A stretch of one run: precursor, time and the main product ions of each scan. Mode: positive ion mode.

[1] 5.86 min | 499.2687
Mass,abundance
133.045,37
147.048,11
153.068,5
171.077,3
299.169,7
317.174,6
335.197,32
347.256,4
365.172,5
411.397,4
413.300,4
431.225,11
441.317,4
443.368,4
463.330,16
480.651,4
481.354,100
482.375,4

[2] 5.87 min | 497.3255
Mass,abundance
109.101,38
123.117,24
133.101,29
135.117,38
147.080,52
239.091,35
307.152,20
327.195,21
343.190,26
355.190,31
377.246,21
395.258,35
405.243,19
411.252,28
423.253,30
461.305,65
479.315,100
497.329,86

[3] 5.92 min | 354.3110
Mass,abundance
111.080,7
112.084,4
128.111,2
139.058,3
147.044,7
147.080,23
148.084,22
148.127,2
153.090,5
165.090,4
177.902,3
179.034,45
233.080,64
234.084,100
235.096,33
287.164,3
299.091,62

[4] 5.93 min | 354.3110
Mass,abundance
152.988,10
154.073,8
171.107,12
172.149,8
189.102,8
190.108,7
207.007,6
233.092,8
234.019,13
235.002,16
279.340,5
280.287,9
299.105,45
318.080,8
322.326,13
326.340,5
336.244,100
337.152,21

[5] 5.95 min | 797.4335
Mass,abundance
223.067,3
274.092,4
384.130,5
518.379,5
535.351,22
536.331,6
553.374,3
600.382,5
630.391,38
646.415,8
665.444,6
686.415,9
751.483,5
753.523,24
761.489,5
769.513,4
779.481,100
780.444,9

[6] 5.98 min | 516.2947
Mass,abundance
274.280,4
290.204,18
351.138,3
428.368,2
430.294,2
442.409,2
447.543,2
448.292,5
458.199,4
470.343,3
472.380,2
480.345,11
481.419,5
482.357,2
484.379,3
498.335,65
499.275,100

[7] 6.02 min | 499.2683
Mass,abundance
133.018,16
147.037,12
153.008,7
171.125,4
299.153,9
317.129,8
335.167,66
365.193,3
411.281,2
431.363,11
453.294,5
463.316,8
481.268,100

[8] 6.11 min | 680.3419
Mass,abundance
291.061,6
309.037,73
379.069,24
407.155,16
449.202,29
467.188,29
477.208,84
494.048,8
495.190,100
505.230,18
523.148,26
547.194,5
565.178,77
593.170,75
612.388,5
661.494,14
662.461,45
663.390,9

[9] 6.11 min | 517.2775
Mass,abundance
184.115,4
290.249,14
354.205,8
378.155,4
415.236,7
433.326,4
449.348,4
450.306,9
458.486,4
462.273,18
465.289,8
472.384,4
473.284,8
482.285,14
483.394,7
499.497,8
500.348,100
501.359,54

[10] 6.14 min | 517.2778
Mass,abundance
238.139,3
291.216,2
353.173,13
377.215,7
393.220,3
415.278,5
429.277,3
431.302,3
433.304,4
447.243,3
449.205,13
459.281,3
461.254,17
463.293,3
471.276,2
481.404,11
499.291,100
500.344,27

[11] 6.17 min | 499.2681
Mass,abundance
147.028,15
153.026,12
171.024,7
299.128,13
317.114,12
335.131,97
431.174,4
463.298,5
481.226,100

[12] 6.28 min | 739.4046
Mass,abundance
305.186,7
361.190,31
599.381,14
615.328,5
637.393,11
653.407,4
655.459,9
664.582,7
665.454,6
669.441,4
670.573,8
671.424,72
681.508,6
683.403,100
703.526,10
720.534,15
721.467,73
722.373,4

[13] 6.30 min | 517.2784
Mass,abundance
238.124,3
335.257,3
353.247,11
377.252,6
393.258,3
415.474,3
429.329,5
447.285,4
449.290,12
459.430,3
461.418,14
463.427,3
465.291,4
473.508,4
481.382,13
489.435,3
499.318,100
500.398,4

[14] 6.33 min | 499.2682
Mass,abundance
123.030,4
147.058,22
153.042,18
171.053,10
299.116,17
317.157,19
335.177,96
481.316,100

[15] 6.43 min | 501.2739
Mass,abundance
147.024,9
148.106,5
153.109,7
154.156,5
171.066,3
300.216,4
301.160,4
318.185,5
319.220,7
335.198,9
336.193,19
337.223,26
371.320,3
433.279,3
447.340,3
455.334,6
465.346,15
483.317,100

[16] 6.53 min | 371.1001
Mass,abundance
149.044,7
179.034,5
233.080,4
251.092,3
266.999,100
268.977,3
281.050,12
285.009,81
299.063,4
299.089,3
299.126,2
315.122,8
315.157,3
339.039,4
353.172,5
353.244,5
355.069,90

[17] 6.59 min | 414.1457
Mass,abundance
289.079,12
290.097,9
327.146,4
329.222,4
330.159,4
339.298,5
343.285,6
345.194,9
346.194,8
357.196,19
358.120,40
367.271,5
378.290,4
385.361,7
386.295,6
395.202,100
396.214,66
397.267,11

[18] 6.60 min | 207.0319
Mass,abundance
109.146,10
119.072,4
121.020,5
125.162,5
136.154,3
137.086,6
147.166,3
150.062,9
151.122,9
161.050,7
163.185,6
179.124,9
189.035,100
192.996,39
193.962,19
195.976,4
197.081,3
204.039,4

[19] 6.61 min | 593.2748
Mass,abundance
457.324,9
465.460,5
469.317,7
491.462,5
505.390,6
507.340,6
509.429,5
523.330,6
525.352,22
533.378,17
534.351,9
537.396,5
547.333,5
549.502,5
557.385,17
574.592,23
575.439,100
576.438,13

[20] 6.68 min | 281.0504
Mass,abundance
109.147,4
114.130,2
137.097,2
165.184,4
184.205,2
198.206,2
221.210,2
223.203,2
225.035,7
235.231,3
245.201,39
246.193,14
262.290,6
263.195,100
264.192,39

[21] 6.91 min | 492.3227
Mass,abundance
435.142,2
436.299,13
456.471,6
457.483,3
460.339,2
474.392,37
475.350,100
476.327,2
483.983,8

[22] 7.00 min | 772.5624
Mass,abundance
245.218,5
263.161,7
280.209,19
281.155,5
298.207,100
298.877,5
419.331,7
475.274,37
704.488,3
753.960,33
754.614,85
755.631,2

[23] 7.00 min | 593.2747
Mass,abundance
469.290,3
491.236,3
507.403,3
509.416,3
523.439,2
524.456,2
525.354,11
533.296,100
534.306,10
537.287,2
547.445,3
549.408,3
557.419,4
565.373,2
574.616,12
575.416,49
576.378,4

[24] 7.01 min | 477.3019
Mass,abundance
133.101,4
252.050,3
253.053,2
307.109,9
308.112,30
309.114,31
341.174,4
351.229,4
363.133,3
363.174,9
364.174,66
365.177,100
367.230,3
393.243,5
420.238,3
421.240,16
459.289,6
477.303,42

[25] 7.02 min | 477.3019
Mass,abundance
364.195,5
365.204,10
393.269,2
419.226,3
420.305,33
421.280,100
459.374,14

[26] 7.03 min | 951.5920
Mass,abundance
251.057,9
252.026,5
307.045,12
308.085,10
309.054,3
363.115,45
364.158,46
365.162,15
419.155,36
420.220,55
421.232,21
475.275,66
476.290,100
477.298,56
895.651,2
915.701,2
932.919,4
933.603,15

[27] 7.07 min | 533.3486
Mass,abundance
397.241,4
409.361,10
413.315,4
431.330,6
445.330,4
447.332,7
449.274,5
463.513,4
465.339,26
473.431,4
475.342,5
477.339,40
487.502,4
497.417,13
505.412,5
514.419,12
515.437,100
533.356,60

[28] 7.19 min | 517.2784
Mass,abundance
335.142,7
353.221,24
393.248,4
411.287,3
415.298,3
429.337,4
431.276,5
433.405,3
447.334,5
449.319,14
457.352,3
459.275,3
461.216,13
471.342,3
481.407,10
489.188,3
499.314,100
500.351,15

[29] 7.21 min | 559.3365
Mass,abundance
274.295,6
290.250,7
419.161,6
439.251,8
457.334,6
473.226,8
487.280,7
491.356,11
501.261,19
502.575,5
503.433,12
513.193,6
515.337,6
523.355,19
540.430,25
541.358,100
542.306,10
559.334,23

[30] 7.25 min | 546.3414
Mass,abundance
189.081,5
335.185,6
337.218,4
353.168,73
483.308,69
499.679,3
501.229,100
527.387,5
528.420,10
529.382,18

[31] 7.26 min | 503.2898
Mass,abundance
354.280,3
355.271,4
377.270,3
391.323,4
411.444,6
415.404,3
417.279,4
429.365,6
433.188,3
435.251,8
447.346,7
449.316,4
457.445,5
459.344,3
467.347,11
484.710,5
485.363,100
486.369,48

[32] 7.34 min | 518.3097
Mass,abundance
353.250,8
462.332,7
482.717,6
483.361,27
500.336,32
501.355,100

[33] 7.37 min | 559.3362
Mass,abundance
242.277,6
274.306,4
313.035,5
355.139,5
445.238,6
457.396,4
475.311,5
483.435,4
491.461,14
499.453,4
501.372,6
503.357,9
513.388,5
523.442,12
531.455,7
540.592,26
541.447,100
542.414,10

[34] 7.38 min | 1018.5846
Mass,abundance
605.513,5
682.431,5
847.625,8
935.016,10
946.687,7
949.614,7
950.933,8
956.854,8
961.005,10
962.611,5
982.884,15
984.070,8
986.864,17
990.803,6
991.902,6
1000.747,100
1001.580,9
1004.393,4

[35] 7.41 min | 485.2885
Mass,abundance
123.043,8
133.072,100
147.023,19
153.025,10
169.071,15
171.051,6
187.030,13
303.212,6
333.168,16
335.193,20
336.219,6
351.182,49
417.291,10
428.463,6
429.325,6
449.350,9
466.420,18
467.359,93

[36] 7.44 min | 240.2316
Mass,abundance
85.112,10
138.142,28
142.180,6
166.044,22
169.117,10
180.124,8
184.136,30
194.035,4
198.126,25
204.141,9
205.096,27
212.167,14
222.149,78
222.991,62
230.844,7
232.042,19
234.046,33
234.954,100

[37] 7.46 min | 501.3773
Mass,abundance
335.344,3
353.331,26
371.332,4
409.386,88
427.410,46
433.334,3
465.481,2
483.412,100
484.114,4

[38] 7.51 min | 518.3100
Mass,abundance
290.331,6
345.253,5
415.289,4
416.325,5
430.362,5
433.362,7
434.438,4
450.375,14
460.311,5
462.367,8
464.349,4
473.515,6
482.438,14
483.341,16
486.481,4
499.437,11
500.393,100
501.329,69

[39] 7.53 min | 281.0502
Mass,abundance
123.054,3
135.142,2
139.944,2
161.076,2
170.218,3
171.124,9
193.234,3
210.234,2
225.090,11
235.233,2
237.299,4
245.259,26
246.207,16
263.285,100
264.310,37
267.100,3

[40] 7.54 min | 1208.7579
Mass,abundance
663.575,29
679.556,24
779.575,7
1003.689,11
1063.704,100
1066.881,10
1104.630,8
1118.953,8
1122.976,8
1131.876,29
1139.030,8
1140.970,8
1151.546,7
1164.774,11
1172.771,14
1176.900,12
1190.734,86
1191.876,35

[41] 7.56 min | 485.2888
Mass,abundance
105.063,5
123.022,5
133.043,100
147.001,13
151.030,5
169.012,19
187.040,8
243.135,5
279.075,6
285.080,6
303.149,6
315.109,5
333.127,23
335.167,18
351.122,50
361.216,5
417.219,15
467.334,21

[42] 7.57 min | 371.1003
Mass,abundance
149.045,6
179.034,3
247.096,5
251.091,2
266.999,100
268.979,3
281.051,11
285.009,77
299.062,4
315.158,4
339.039,4
353.170,2
353.245,2
355.069,89

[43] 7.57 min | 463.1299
Mass,abundance
323.267,3
327.125,10
339.168,3
361.207,4
375.146,4
379.281,4
393.213,6
395.210,7
403.270,5
405.348,3
407.296,12
417.345,7
427.322,13
428.324,5
435.353,5
444.507,10
445.324,100
446.269,9

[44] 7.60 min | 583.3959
Mass,abundance
357.231,8
375.281,7
391.260,9
429.319,7
441.288,11
443.329,6
447.343,15
459.355,22
479.370,4
481.460,5
497.394,41
513.437,6
514.523,17
515.385,100
523.282,8
547.440,9
564.581,11
565.440,59

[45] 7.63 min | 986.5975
Mass,abundance
485.370,11
749.644,4
784.422,5
873.573,5
911.848,5
917.669,5
918.659,15
928.641,9
932.803,8
941.647,7
942.732,6
949.854,4
950.583,19
951.649,14
954.730,5
967.849,15
968.789,100
969.852,25

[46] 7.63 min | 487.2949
Mass,abundance
133.058,100
134.042,64
135.106,15
139.004,7
147.071,12
153.033,7
169.032,11
170.078,10
244.236,8
280.150,7
334.239,13
335.179,13
336.248,8
337.239,8
352.193,24
353.205,20
468.380,34
469.327,35

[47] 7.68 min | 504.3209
Mass,abundance
133.101,79
147.086,16
208.086,38
217.158,100
247.902,16
248.984,18
262.121,56
282.128,61
283.876,15
356.173,30
454.351,30

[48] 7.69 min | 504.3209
Mass,abundance
236.109,2
356.366,12
430.266,100
436.373,3
445.314,3
454.498,27
468.488,4
469.338,2
472.463,3
476.355,2
486.334,23
487.346,46

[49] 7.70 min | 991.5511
Mass,abundance
135.966,3
248.978,4
275.266,4
460.771,5
507.270,100
509.284,5
525.273,5
589.177,4
590.605,4
732.380,4
732.749,3
744.610,4

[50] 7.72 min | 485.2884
Mass,abundance
123.079,3
133.045,100
139.001,3
147.001,11
151.004,5
153.052,4
165.014,2
169.024,18
187.012,8
243.077,4
279.105,5
285.110,5
303.122,6
315.102,5
333.145,22
335.139,11
351.139,52
467.251,7

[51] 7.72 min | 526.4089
Mass,abundance
115.126,5
139.051,3
149.071,4
151.151,3
167.067,14
195.041,59
237.097,5
256.227,4
272.287,2
281.116,100
290.201,15
358.201,17
369.342,3
478.376,6
482.379,4
508.405,14
509.420,4
526.416,73

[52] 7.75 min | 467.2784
Mass,abundance
133.039,100
147.033,9
153.070,3
213.087,6
231.053,4
279.140,7
281.149,3
285.134,4
303.195,5
317.151,2
319.157,14
333.134,18
448.513,3
449.330,17

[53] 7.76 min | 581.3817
Mass,abundance
251.052,5
373.200,4
377.215,5
389.158,6
427.262,6
441.300,22
445.336,11
457.344,14
479.350,8
495.334,14
497.354,5
509.433,6
512.616,8
513.346,100
525.328,9
545.397,8
562.429,8
563.406,46

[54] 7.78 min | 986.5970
Mass,abundance
460.358,39
485.505,37
589.540,59
594.667,35
637.265,32
672.417,73
732.709,40
818.722,45
848.027,36
873.367,35
880.731,43
904.804,40
918.659,51
951.559,43
965.748,53
967.848,36
968.786,75
969.637,100

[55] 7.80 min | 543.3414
Mass,abundance
94.049,5
94.863,6
120.026,5
126.925,5
168.826,6
223.096,10
326.382,7
438.422,6
486.342,100
487.345,82
527.065,6

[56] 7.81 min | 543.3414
Mass,abundance
294.335,4
297.206,3
435.345,2
441.359,3
459.380,3
468.301,4
475.441,2
483.275,3
486.408,100
487.488,41
507.341,4
524.497,3
525.441,18

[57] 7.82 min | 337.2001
Mass,abundance
125.112,3
133.039,100
140.862,3
149.041,60
152.995,16
171.018,48
187.144,2
189.024,84
201.160,3
203.006,3
217.083,4
301.276,6
302.223,2
319.237,18

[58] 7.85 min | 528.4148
Mass,abundance
139.097,5
149.100,7
151.181,6
168.096,4
195.081,61
196.068,51
197.088,20
281.143,80
282.142,100
283.142,54
358.209,6
359.211,17
360.223,11
479.441,6
480.413,8
483.403,5
484.483,6
510.445,11

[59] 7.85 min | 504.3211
Mass,abundance
274.184,4
363.275,3
380.183,4
425.452,3
430.273,24
436.242,6
444.421,6
448.314,8
451.212,4
454.452,5
468.300,8
469.384,17
470.406,3
472.395,6
476.335,6
486.399,67
487.339,100
492.294,3

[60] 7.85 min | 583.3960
Mass,abundance
291.190,6
307.142,15
357.210,6
363.218,16
375.278,10
431.343,9
441.424,7
443.336,6
447.347,11
459.337,19
497.385,21
513.467,7
514.615,17
515.406,100
523.296,17
547.474,8
564.512,8
565.442,48

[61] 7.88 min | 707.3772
Mass,abundance
499.243,12
513.249,4
555.333,5
567.279,36
571.309,15
581.358,13
583.309,25
593.505,12
594.490,9
605.301,30
619.308,11
621.369,6
623.457,10
637.385,9
639.269,100
651.314,26
688.532,10
689.447,53

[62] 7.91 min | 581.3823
Mass,abundance
373.154,5
377.284,4
389.182,7
411.224,4
431.273,6
441.320,19
445.216,12
457.274,14
479.324,8
495.342,17
497.385,6
511.429,4
513.351,100
525.338,7
545.394,6
562.450,7
563.390,47
581.383,4

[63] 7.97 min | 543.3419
Mass,abundance
387.301,4
395.086,4
419.354,5
457.280,10
473.341,5
474.523,4
475.369,13
483.433,4
484.672,4
485.385,7
486.340,32
487.446,28
497.409,6
507.381,15
515.476,5
524.632,34
525.386,100
526.374,7

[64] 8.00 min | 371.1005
Mass,abundance
147.080,5
149.045,5
266.999,100
268.977,3
281.051,11
285.009,78
299.062,4
315.158,5
339.038,5
355.069,85

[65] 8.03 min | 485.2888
Mass,abundance
133.026,100
138.986,4
147.037,12
150.960,4
169.012,16
187.015,7
243.136,4
279.060,4
285.097,4
303.147,6
315.097,5
333.125,20
335.101,9
351.143,50
417.233,6
449.283,4
466.470,4
467.318,18

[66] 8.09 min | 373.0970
Mass,abundance
149.045,5
151.040,3
217.085,4
235.096,15
261.863,2
266.999,22
267.999,12
268.996,75
283.048,8
285.009,16
286.008,11
286.231,2
287.006,56
301.057,4
317.139,2
341.038,4
355.189,13
357.067,100

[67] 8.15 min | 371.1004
Mass,abundance
149.045,6
266.999,100
268.978,4
281.051,10
285.009,79
299.060,4
339.037,4
355.069,88

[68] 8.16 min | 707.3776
Mass,abundance
499.216,7
513.293,3
555.337,9
567.358,12
571.299,20
581.456,12
583.340,15
594.570,5
605.370,23
619.401,19
621.442,7
623.317,10
637.334,6
639.320,100
651.362,23
671.501,4
688.738,8
689.515,45

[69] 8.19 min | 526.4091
Mass,abundance
139.081,4
149.158,4
167.049,7
195.067,52
256.252,4
281.118,81
290.107,6
358.224,12
458.266,6
469.168,17
470.160,100
471.240,6
478.504,5
482.492,7
498.404,4
507.652,5
508.443,33
509.424,61

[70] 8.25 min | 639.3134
Mass,abundance
221.080,3
279.122,9
293.138,10
337.023,3
338.026,3
345.169,3
359.185,3
393.086,4
394.090,8
395.091,6
444.406,3
499.193,4
526.183,15
527.185,32
571.253,4
582.244,20
583.248,100
639.310,14

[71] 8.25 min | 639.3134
Mass,abundance
499.277,6
513.279,5
527.243,2
555.365,12
569.402,5
570.562,3
571.346,19
581.459,9
582.391,20
583.344,100
620.669,2
621.469,16

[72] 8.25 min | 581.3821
Mass,abundance
147.117,7
235.096,6
239.046,6
289.143,10
291.158,11
307.153,15
309.132,8
337.023,34
355.190,9
371.184,8
373.200,8
389.195,22
393.085,52
439.247,6
457.259,7
469.117,23
513.322,8
525.179,100

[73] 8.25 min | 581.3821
Mass,abundance
373.217,3
389.217,3
441.288,7
445.320,6
457.300,9
479.368,3
495.364,8
497.326,4
509.400,2
511.438,3
513.313,59
523.310,3
525.214,100
526.193,4
545.393,5
562.606,6
563.420,27
581.389,3

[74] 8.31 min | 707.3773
Mass,abundance
499.260,9
513.300,5
555.312,11
567.342,14
571.317,22
581.325,9
583.336,14
594.543,7
605.345,22
619.378,21
621.478,7
623.462,7
637.432,6
638.782,13
639.392,100
651.333,21
688.676,7
689.490,50

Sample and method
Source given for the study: soil microbial community
Acquired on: LTQ Orbitrap Velos Pro
Preparation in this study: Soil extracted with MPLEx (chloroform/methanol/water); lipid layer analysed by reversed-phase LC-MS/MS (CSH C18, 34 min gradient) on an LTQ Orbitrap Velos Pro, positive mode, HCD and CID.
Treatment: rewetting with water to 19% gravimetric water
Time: 180 min after wet-up
Method: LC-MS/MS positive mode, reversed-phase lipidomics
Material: arid grassland soil
Dataset: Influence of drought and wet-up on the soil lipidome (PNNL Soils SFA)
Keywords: soil lipidomics, drought, wet-up
